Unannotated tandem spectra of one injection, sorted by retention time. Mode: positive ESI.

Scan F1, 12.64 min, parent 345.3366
282.2737(100.0),327.2203(54.4),281.2676(37.7),313.2821(26.8),172.0939(17.2),246.0778(16.9),298.1831(16.4),328.1228(10.3),318.3537(9.3),307.1871(9.2)

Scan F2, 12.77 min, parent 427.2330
269.1229(100.0),287.1676(21.8),342.2371(19.5),128.9542(15.8),409.2510(6.4)

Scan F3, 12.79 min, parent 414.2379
396.2563(100.0),369.2211(58.2),336.1837(42.7),352.1684(30.5),351.3126(29.6),313.0733(25.6),354.1877(22.4),397.1662(16.6),256.2273(13.5),248.0106(13.0)

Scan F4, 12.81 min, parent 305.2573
288.1667(100.0),206.0803(43.3),222.1945(33.4),287.1985(24.2),245.1079(10.1),232.2802(5.3),253.2713(5.1),170.1230(5.0),289.1455(4.9),223.0280(4.6)

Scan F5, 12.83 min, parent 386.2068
369.1515(100.0),313.0362(51.7),368.4184(19.1),314.1989(11.0),341.1836(6.3)

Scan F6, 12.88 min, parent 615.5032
528.1782(100.0),510.2654(84.7),598.3624(53.4),597.3318(37.9),527.3015(27.1),557.3425(16.2),359.1628(12.2),358.1548(11.9),585.2905(8.9),572.5583(8.7)

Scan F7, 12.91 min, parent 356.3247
311.2924(100.0),338.2534(82.2),284.2410(42.8),296.1996(40.4),339.1420(37.9),227.1028(26.7),324.2944(23.4),211.2248(23.1),226.1033(20.3),231.1024(17.0)

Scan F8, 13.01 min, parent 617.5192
599.6193(100.0),581.4949(54.5),320.3375(21.2),600.3909(20.7),437.2437(13.5),404.3634(6.7),582.2690(5.7),302.2726(5.3),530.4352(4.9),609.3638(4.2)

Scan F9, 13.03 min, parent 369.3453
327.0770(100.0),369.3501(15.0)

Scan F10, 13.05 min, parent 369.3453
296.1953(100.0),327.0312(75.3),324.2418(45.9),313.1606(26.2),351.2586(21.2),352.1713(11.3),323.2891(8.9),281.0370(6.9),257.1496(6.2),271.2342(5.1)

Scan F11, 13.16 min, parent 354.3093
337.2555(100.0),103.0693(81.3),175.1125(67.6),336.3134(55.0),267.0533(42.7),318.2550(38.7),296.3355(33.1),294.1423(25.0),225.0628(18.3),276.2343(10.2)

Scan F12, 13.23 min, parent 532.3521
375.1705(100.0),431.2330(78.1),487.2954(29.7),532.3530(4.8),319.1077(4.4)

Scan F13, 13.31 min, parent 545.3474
527.3591(100.0),528.2119(53.2),447.2151(35.2),460.0509(28.2),526.4089(23.3),501.2048(22.9),483.2798(17.6),487.3932(16.9),484.5458(14.4),481.4183(13.6)

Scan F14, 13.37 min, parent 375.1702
319.1084(100.0),375.1707(54.3),263.0459(49.3)

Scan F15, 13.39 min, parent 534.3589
433.2392(100.0),377.1765(91.1),376.1738(76.8),489.3014(49.9),432.2365(39.5),375.1703(17.0),534.3569(8.2),488.2980(6.2),474.8693(5.0)

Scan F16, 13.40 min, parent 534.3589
489.2809(100.0),433.2465(18.8),488.3651(15.9),432.2804(8.7)

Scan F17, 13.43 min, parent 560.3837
515.4614(100.0),516.3187(93.4),543.3289(88.9),544.2256(36.0),503.2882(28.1),542.5086(28.0),501.3126(23.1),552.9484(22.2),476.1262(18.5),403.2296(18.1)

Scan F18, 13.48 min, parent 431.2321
375.1523(100.0),320.9063(51.2),318.9036(23.1),208.9214(5.9)

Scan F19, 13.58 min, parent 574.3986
529.4265(100.0),516.4684(99.4),556.5160(93.8),487.3569(83.7),389.4211(80.7),511.4554(40.1),557.3553(21.0),489.0075(15.1),539.2957(13.7),433.2938(13.5)

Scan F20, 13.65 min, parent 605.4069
547.3217(100.0),546.3822(25.4),587.3711(15.8),265.2038(12.8),267.3201(12.3),545.5144(5.7),588.3434(5.2)

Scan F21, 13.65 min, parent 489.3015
377.1767(100.0),376.1738(63.5),321.1142(45.6),320.1113(42.5),319.1084(15.8),375.1719(8.6),264.0479(8.3),201.1477(7.1),265.0521(5.5),128.9537(4.6)

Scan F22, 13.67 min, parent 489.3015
433.2909(100.0),432.3527(33.7),377.2929(10.0),376.2190(5.1)

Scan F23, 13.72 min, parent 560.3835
515.3798(100.0),403.2848(23.7),487.3167(23.4),541.4998(20.5),543.3098(13.6),497.5433(12.6),359.3531(11.2),405.3119(11.0),517.0273(10.2),165.1298(10.2)

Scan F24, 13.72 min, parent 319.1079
263.0090(100.0)

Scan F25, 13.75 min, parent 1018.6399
532.2645(100.0),531.3020(80.3),1018.6400(49.7),974.4460(16.5),734.4413(13.7),1000.7000(13.7),933.4618(13.0),931.5073(11.1),976.3340(8.9),1000.0929(8.7)

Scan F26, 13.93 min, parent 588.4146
571.3029(100.0),570.1995(73.8),531.2968(35.4),553.2682(26.8),525.1526(26.7),498.4831(17.4),544.1696(15.3),504.1994(14.1),543.2308(13.8),530.4436(13.0)

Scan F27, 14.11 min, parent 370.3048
328.0806(100.0),195.0353(32.1),290.2115(25.6),128.9529(17.0),327.0775(13.9),307.2614(13.1),116.9676(8.8),95.0853(8.1),360.0598(7.8),332.3983(7.7)

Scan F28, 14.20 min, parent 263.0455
245.1959(100.0),137.1539(9.8),141.1023(9.5),189.2114(7.2),167.1365(7.1),163.1830(6.9),166.1839(6.2),244.1167(5.2)

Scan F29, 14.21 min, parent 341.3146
296.2823(100.0),323.1599(20.0),323.9703(9.0),139.1822(7.7),293.1644(6.0),111.1154(4.2),313.3013(4.1)

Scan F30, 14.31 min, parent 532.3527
376.1734(100.0),432.2361(92.4),375.1703(52.8),488.2982(39.3),431.2326(25.7)

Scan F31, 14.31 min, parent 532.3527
488.3201(100.0),432.2425(18.8),487.3181(12.4),431.2535(6.0)

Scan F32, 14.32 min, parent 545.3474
184.0121(100.0),527.3659(97.7),526.3508(83.7),447.2340(28.4),539.4205(25.5),528.2449(22.1),266.2793(21.6),500.3864(19.4),317.2146(12.8),487.3716(11.5)

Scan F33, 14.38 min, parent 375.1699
319.1083(100.0),375.1706(55.2),263.0458(49.3)

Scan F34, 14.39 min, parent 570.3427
184.0727(100.0),185.0764(33.2),186.0770(19.0),104.1067(5.3)

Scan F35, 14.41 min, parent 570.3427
552.3779(100.0),184.0086(63.5),551.3920(37.6),185.0286(21.2),185.9787(14.0),385.3086(6.6),550.4669(4.0)

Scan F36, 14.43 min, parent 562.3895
544.6766(100.0),249.0486(48.0),543.7465(44.2),489.3915(39.3),336.1932(37.2),477.0136(35.4),499.3835(26.7),303.0708(23.1),504.4326(21.6),417.9236(19.4)

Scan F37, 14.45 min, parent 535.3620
377.1769(100.0),378.1794(96.9),434.2418(74.3),433.2401(44.4),376.1736(33.1),490.3044(27.3),432.2352(9.0),489.2969(5.2),321.1155(4.3)

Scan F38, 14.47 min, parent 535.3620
490.2975(100.0),489.3338(21.0),434.2870(13.3),433.3692(11.1)

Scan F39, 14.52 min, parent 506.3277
383.3151(100.0),489.3879(70.3),488.6690(24.4),463.4920(12.3),133.8844(10.6),376.3246(10.0),361.1548(7.7),408.1317(7.4),418.7928(7.1),465.8970(6.8)

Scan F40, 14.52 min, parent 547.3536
184.0726(100.0),186.0770(53.8),185.0764(47.2),187.0800(8.9),124.9987(7.2),375.1620(6.2)

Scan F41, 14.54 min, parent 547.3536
529.3704(100.0),184.0073(65.6),530.4890(50.4),185.0040(31.0),186.1175(21.1),487.2466(17.5),186.9897(9.9),527.3107(9.7),488.2437(9.3),505.2897(8.6)

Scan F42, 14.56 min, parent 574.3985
529.4116(100.0),389.3191(87.6),556.3528(27.8),487.4196(25.0),403.0742(15.3),565.5308(9.6),431.2126(9.5),433.3416(8.7),511.3613(8.1),516.3661(6.0)

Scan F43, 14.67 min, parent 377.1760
321.1146(100.0),377.1774(75.8),265.0515(34.4),320.1118(33.8),264.0492(25.9),263.0460(6.6),294.1035(4.4)

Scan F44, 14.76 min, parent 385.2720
131.0248(100.0),145.0294(85.6),173.0618(82.5),159.0475(80.0),133.0529(79.9),185.0534(76.1),161.0814(75.9),119.0315(75.2),171.0564(71.5),117.0197(67.9)

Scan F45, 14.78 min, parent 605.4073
547.4017(100.0),265.2068(87.4),587.4695(79.5),544.1517(58.8),267.2826(43.7),546.4171(40.1),588.5005(27.5),531.5842(25.5),195.0647(17.4),545.2631(16.9)

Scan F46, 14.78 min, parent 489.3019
377.1767(100.0),376.1737(58.4),320.1114(50.5),321.1139(46.4),319.1088(17.5),264.0496(11.7),375.1718(11.2),263.0442(7.4),265.0509(5.9)

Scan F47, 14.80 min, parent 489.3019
433.1960(100.0),432.2399(30.3),278.3075(13.6),472.4349(11.4),471.1943(10.9),376.3533(8.0),377.1231(7.7),407.3172(5.9),318.1999(4.6),401.0820(4.3)

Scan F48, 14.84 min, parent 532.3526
375.1704(100.0),431.2328(81.6),487.2951(28.2),532.3524(5.3),319.1082(4.6)

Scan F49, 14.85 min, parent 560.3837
542.4241(100.0),543.4391(85.9),497.4101(60.0),487.3727(47.8),419.4777(43.9),541.4762(35.7),483.4592(33.9),511.8766(28.7),498.3955(26.3),525.1875(26.0)

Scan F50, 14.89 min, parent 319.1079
262.9791(100.0)

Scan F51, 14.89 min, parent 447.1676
161.0357(100.0),335.0432(50.4),391.1054(37.3),179.0461(36.0),259.0121(21.5),447.1680(15.2),241.0614(7.0),147.1163(4.4),176.0556(4.2),175.0149(4.2)

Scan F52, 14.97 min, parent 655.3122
543.1885(100.0),599.2510(93.5),570.2543(46.3),369.1811(44.8),655.3130(29.6),313.1188(28.5),487.1259(10.7),283.1082(9.2),509.2026(8.2),181.0251(7.3)

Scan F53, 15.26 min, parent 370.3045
352.2786(100.0),352.9933(60.4),329.2592(47.3),328.0053(39.8),282.1910(35.4),215.1618(29.1),279.9374(21.8)

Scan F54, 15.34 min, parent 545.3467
184.0725(100.0),104.1066(58.1),167.9789(49.3),485.2016(37.4),185.0761(33.4),503.2117(21.9),185.9894(19.9),186.0765(16.5),105.1099(16.1),528.3323(8.3)

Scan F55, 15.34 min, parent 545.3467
485.2140(100.0),528.4314(37.3),529.4669(12.4),183.9901(6.4),167.9054(6.0),527.4153(4.8)

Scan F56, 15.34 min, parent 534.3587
377.1765(100.0),376.1737(83.8),433.2387(30.7),375.1707(15.3),320.1113(13.0),432.2350(12.8),321.1145(10.1),489.3007(4.7)

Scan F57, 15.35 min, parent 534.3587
489.3189(100.0),433.2667(16.8),488.3505(15.7),432.2296(9.1)

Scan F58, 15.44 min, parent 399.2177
316.0822(100.0),249.1104(62.7),335.2830(53.3),381.3878(48.9),206.0388(42.5),139.0833(32.9),299.3495(31.8),327.3327(12.2)

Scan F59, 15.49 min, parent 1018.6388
532.3475(100.0),531.3356(95.4),509.2386(22.1),958.8407(21.7),1001.0408(19.2),975.4755(15.2),734.1471(14.3),381.1118(8.8),888.6483(7.4),882.7303(7.3)

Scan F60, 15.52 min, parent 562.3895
452.2717(100.0),451.2405(53.4),544.4383(31.8),487.3506(23.6),545.4633(22.1),501.1865(19.3),488.2354(12.9),475.3989(9.7),502.3886(8.3),516.7764(8.0)

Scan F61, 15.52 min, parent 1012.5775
956.4599(100.0),284.7794(69.5),571.8195(59.1),966.5836(55.5),221.7463(54.3),431.2363(52.2),160.9686(45.2)

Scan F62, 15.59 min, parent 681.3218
194.9623(100.0),663.3084(11.1),569.3981(10.0),583.3004(5.4),664.2914(4.9),570.3436(4.2),539.4907(4.0),623.4717(4.0),540.5825(4.0)

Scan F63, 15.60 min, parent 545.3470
184.0727(100.0),104.1067(51.6),185.0762(17.8),545.3408(11.9),105.1100(8.2),527.3336(5.6)

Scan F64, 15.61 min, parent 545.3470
526.3757(100.0),527.3937(50.4),184.0204(28.5)

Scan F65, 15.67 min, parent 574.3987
389.2735(100.0),529.3216(76.7),556.2886(31.9),403.1547(9.2),487.1140(9.1),469.3598(8.5),291.3086(4.2),335.2569(4.1)

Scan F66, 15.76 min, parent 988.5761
902.7661(100.0),970.6648(82.2),988.5841(59.2),903.7648(53.7),662.3087(51.5),929.5156(42.9),901.5563(32.0),928.5887(30.8),509.2073(30.6),570.3571(28.2)

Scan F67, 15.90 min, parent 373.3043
355.2794(100.0),357.0859(56.2),187.0777(40.0),315.1752(17.4),263.2630(14.9),345.1665(13.4),273.2307(12.8),329.1063(11.4),313.0066(9.9),328.0461(9.5)

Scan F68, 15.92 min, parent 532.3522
375.1703(100.0),431.2328(80.8),487.2953(28.1),532.3528(4.8),319.1080(4.6)

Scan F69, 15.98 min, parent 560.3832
502.2415(100.0),497.4258(46.1),543.2960(32.1),515.3410(28.3),499.0991(15.2),517.4324(9.4),542.4532(9.1),524.3190(6.4),525.5920(5.4)

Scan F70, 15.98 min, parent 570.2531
509.2023(100.0),167.9791(34.3),570.2540(15.1),184.0725(11.5),185.9898(6.6),124.9370(6.5),527.2123(5.8),133.0855(4.1)

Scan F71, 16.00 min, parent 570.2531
509.1902(100.0),553.4266(33.9),385.2402(24.4),552.2416(18.8),510.1850(13.8)

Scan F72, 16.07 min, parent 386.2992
368.1937(100.0),369.3127(28.1),323.2695(25.1),256.1296(18.7),269.3165(12.6),327.2160(11.2),314.1307(10.9),384.4351(10.8),142.9242(10.5),326.0746(9.1)

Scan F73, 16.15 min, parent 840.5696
655.6954(100.0),822.5762(15.5),208.0092(7.4),753.5179(6.9),742.6462(6.4),633.7392(4.3)

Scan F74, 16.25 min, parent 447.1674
447.1660(100.0),391.0731(48.9),335.0730(36.5),279.0624(11.6),259.0437(9.9),222.9692(8.9),215.0849(5.1),289.1227(4.3),271.2468(4.2),429.3677(3.2)

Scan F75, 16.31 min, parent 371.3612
259.1429(100.0),355.0128(78.1),280.2486(34.2),308.2410(26.9),241.1070(26.2),128.9966(21.9),146.9839(19.5),353.2499(17.3),326.3153(15.8),329.0503(13.4)

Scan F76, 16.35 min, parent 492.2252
447.1679(100.0),195.0350(29.0),116.9678(14.3),259.0136(12.7),391.1039(9.4),98.0611(6.9),177.0303(6.5),224.8550(5.6),326.2411(5.6),104.8487(5.4)

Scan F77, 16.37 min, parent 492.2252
447.1274(100.0),474.4511(13.7),473.6770(8.0),475.3246(7.5)

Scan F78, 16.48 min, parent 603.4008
545.3715(100.0),585.5851(35.3),586.5778(19.7),584.9493(17.9),265.2233(17.6),568.5701(15.8),505.4315(10.3),594.7075(10.3),518.3256(10.0),447.4023(9.4)

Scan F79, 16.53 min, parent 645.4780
645.4728(100.0),628.5655(15.8),489.4502(14.2),350.2797(9.2),545.4230(8.0),587.4530(7.7),459.3487(5.8),318.2583(4.1),627.5972(4.0),316.1514(3.9)

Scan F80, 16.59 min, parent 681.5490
294.1284(100.0),282.1454(60.7),623.5042(52.6),605.5235(40.0),663.4712(25.1),352.3111(23.1),276.2307(20.5),353.2581(19.3),278.2775(18.8),259.0985(16.6)

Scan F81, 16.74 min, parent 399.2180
299.1245(100.0),316.0766(82.3),165.0649(44.6),382.2165(34.1),381.3678(28.6),341.4060(13.9),255.2411(13.3),199.1321(12.9),249.0479(12.1),233.1315(10.6)

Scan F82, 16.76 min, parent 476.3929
413.3311(100.0),431.3153(67.8),459.2729(14.8),458.2420(7.4)

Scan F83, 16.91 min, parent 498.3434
184.0726(100.0),185.0763(40.7),186.0769(31.4),104.1066(6.3),124.9993(4.8)

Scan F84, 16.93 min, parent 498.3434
480.3459(100.0),184.0178(70.7),185.0146(35.8),185.9721(25.3),478.3367(4.5)

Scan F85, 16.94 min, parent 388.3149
133.0870(100.0),216.8111(84.7),250.9405(84.3),382.4380(81.5),277.9142(74.3),98.8881(73.4),246.0630(67.9)

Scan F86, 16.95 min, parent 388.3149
371.1321(100.0),370.3938(95.0),372.9081(78.9),352.2598(62.2),205.2145(59.5),353.1878(42.8),343.3624(41.8),343.9875(40.4),315.0550(29.0),310.0582(27.7)

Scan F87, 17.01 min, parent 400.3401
400.3435(100.0),341.2639(40.4),342.2576(29.9),239.2505(4.8),85.1164(4.1),240.2411(3.2),383.3820(2.1)

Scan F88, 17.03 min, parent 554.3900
496.3440(100.0),413.2245(92.3),509.4194(33.6),536.3843(16.6),537.3986(12.9),380.2510(7.5),491.4315(5.9),497.2694(4.3)

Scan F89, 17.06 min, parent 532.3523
375.1705(100.0),431.2328(24.3),319.1082(15.0)

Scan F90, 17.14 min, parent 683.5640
625.5067(100.0),294.2454(66.9),280.2333(59.3),683.5557(52.1),607.4940(51.5),354.3590(43.8),296.2958(42.4),580.3040(27.2),665.4886(27.1),230.2228(24.6)

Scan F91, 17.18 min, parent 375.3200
375.3197(100.0),319.1166(84.7),357.3326(32.2),233.1024(9.5),315.2743(4.6),290.7539(4.3),277.2245(3.8),347.3804(3.7),263.2131(3.6),257.0760(3.5)

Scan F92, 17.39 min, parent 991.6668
496.3510(100.0),906.5620(38.5),973.5409(25.2),518.4067(18.0),679.5586(10.6),904.7070(9.9),905.5842(9.0),907.5668(7.4),932.8639(7.4),478.3753(7.0)

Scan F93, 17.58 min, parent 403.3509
284.2657(100.0),283.2625(22.3),106.8669(6.9),375.2155(6.4),332.1868(5.9),111.9751(5.7),353.9037(5.7),177.2165(5.0)

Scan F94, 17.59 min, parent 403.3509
284.1831(100.0),385.2910(57.3),358.3680(50.3),283.3204(45.3),329.1961(44.2),340.3104(20.1),357.3745(16.4),386.2409(14.4),345.1465(8.4),343.3784(7.6)

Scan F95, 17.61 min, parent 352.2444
194.1486(100.0),210.0978(61.9),306.2520(46.3),165.1138(41.7),193.1682(41.3),350.2926(31.5),335.3350(10.7),207.1541(10.6),166.0417(9.8),239.1370(7.1)

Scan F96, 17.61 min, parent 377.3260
233.0830(100.0),359.2235(40.6),178.0411(24.2),278.1661(19.7),166.0412(13.7),204.0566(13.4),97.1008(12.5),262.1345(11.4),345.2065(10.8),206.0717(10.2)

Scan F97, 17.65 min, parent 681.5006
623.5260(100.0),663.4196(93.2),294.2502(74.7),605.5016(60.3),352.3002(48.9),540.4243(45.2),276.1732(29.7),277.2183(29.6),292.2666(26.2),282.2517(25.5)

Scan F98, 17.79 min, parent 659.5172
642.5064(100.0),641.3528(46.3),574.3082(29.0),460.3493(21.7),474.4046(14.4),498.2622(12.5),627.4498(12.4),459.3690(11.7),519.3372(11.6),614.3903(11.4)

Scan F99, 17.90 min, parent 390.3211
372.4482(100.0),373.2282(28.8),277.1065(18.2),141.0740(14.7),184.1687(9.8),241.1025(7.7)

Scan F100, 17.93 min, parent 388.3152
343.2486(100.0),370.3522(12.5),325.2788(11.7),371.2804(11.5),280.2927(7.8),163.1576(6.0),329.2396(4.3)

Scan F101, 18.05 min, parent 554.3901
413.2733(100.0),496.2997(57.0),536.3954(10.9),509.5610(4.4)

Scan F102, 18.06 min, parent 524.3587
184.0727(100.0),185.0763(35.5),186.0770(24.8),104.1067(4.6)

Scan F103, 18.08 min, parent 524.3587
506.3364(100.0),184.0127(67.5),184.9914(26.1),185.9998(22.8),504.4413(4.7)

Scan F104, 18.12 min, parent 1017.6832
522.3585(100.0),496.3432(99.4),625.4554(43.7),478.3114(14.9),504.3435(12.6),679.4055(8.3),510.3309(8.3),536.3406(5.6)

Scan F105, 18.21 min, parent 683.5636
294.2109(100.0),625.5293(93.9),280.2389(70.1),633.3981(69.8),607.5167(59.1),386.3750(47.0),198.0436(45.7),354.2918(40.4),172.0814(29.9),256.1684(29.7)

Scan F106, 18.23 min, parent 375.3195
319.1187(100.0),357.3330(10.6),263.2310(5.1),339.3130(4.2)

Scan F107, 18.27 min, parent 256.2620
130.1029(100.0),228.1651(49.4),200.1611(28.7),238.1797(25.4),220.1827(25.4),210.1892(25.0),201.9901(15.4),85.9991(14.5)

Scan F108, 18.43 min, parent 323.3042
278.2116(100.0),305.3073(22.2),306.3448(10.2),268.0163(9.8),211.0824(9.5),261.2112(6.4),243.1851(6.4),277.1187(4.6)

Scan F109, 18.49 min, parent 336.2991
318.3231(100.0),301.2627(50.9),319.2390(31.4),308.0172(25.9),253.8515(21.0),209.2277(18.7),262.2723(14.1),121.0212(13.4),229.0402(12.8),277.2410(11.4)

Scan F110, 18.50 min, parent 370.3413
195.0353(100.0),116.9676(47.8),328.0803(16.0),268.9483(5.1),106.0860(5.0)

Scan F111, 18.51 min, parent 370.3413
352.2915(100.0),353.2189(84.2),325.2546(70.8),328.1011(38.5),282.0420(38.4),329.1194(28.5),227.1193(26.2),106.1129(19.6),310.2681(17.2),314.2402(16.1)

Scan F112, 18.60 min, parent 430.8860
320.9100(100.0),318.9214(50.6),208.9774(11.0),210.9889(5.0),413.2957(4.5)

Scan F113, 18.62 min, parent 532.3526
375.1703(100.0),431.2328(62.1),487.2951(18.5),319.1076(5.8)

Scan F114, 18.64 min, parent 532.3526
487.2707(100.0),431.2027(20.8),514.2896(4.3)

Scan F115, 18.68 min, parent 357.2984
357.2962(100.0),283.3188(34.9),339.2799(27.9),291.3432(20.3),341.2875(17.1),313.2711(15.6),204.0485(14.9),285.1985(14.7),322.3141(12.5),340.3221(11.5)

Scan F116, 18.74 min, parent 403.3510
385.3206(100.0),284.2578(75.0),283.2560(28.2),371.3754(23.5),320.2382(15.1),357.1852(13.1),249.0617(10.6),178.1345(9.5),245.0219(8.0),302.9708(7.4)

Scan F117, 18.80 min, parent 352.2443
334.3758(100.0),335.2330(84.0),324.0153(9.6),203.1626(9.4),223.2422(6.9),194.0902(6.3),311.9398(5.5),193.0083(4.2),165.1177(4.2)

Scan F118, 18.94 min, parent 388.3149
371.2822(100.0),343.2885(81.4),370.3104(52.2),353.3514(27.8),307.2557(21.9),187.1047(16.7),265.1423(16.0),163.0657(15.2),303.0773(13.5),229.1761(12.6)

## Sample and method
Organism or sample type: Mus musculus
MS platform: LTQ Orbitrap Velos
Preparation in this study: MPLEx chloroform/methanol extraction of homogenized cortex, lipid phase analysed by reversed-phase LC-MS/MS (C18 HSS T3 150 mm column), positive mode, LTQ Orbitrap Velos.
Study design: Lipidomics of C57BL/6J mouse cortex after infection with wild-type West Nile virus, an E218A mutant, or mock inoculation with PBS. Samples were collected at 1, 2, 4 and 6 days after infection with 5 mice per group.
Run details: material: brain cortex; method: LC-MS/MS lipidomics, positive mode, C18 150 mm; treatment: West Nile virus E218A mutant; strain: C57BL/6J; time: 2 days; extract: MPLEx chloroform/methanol, lipid phase
Project: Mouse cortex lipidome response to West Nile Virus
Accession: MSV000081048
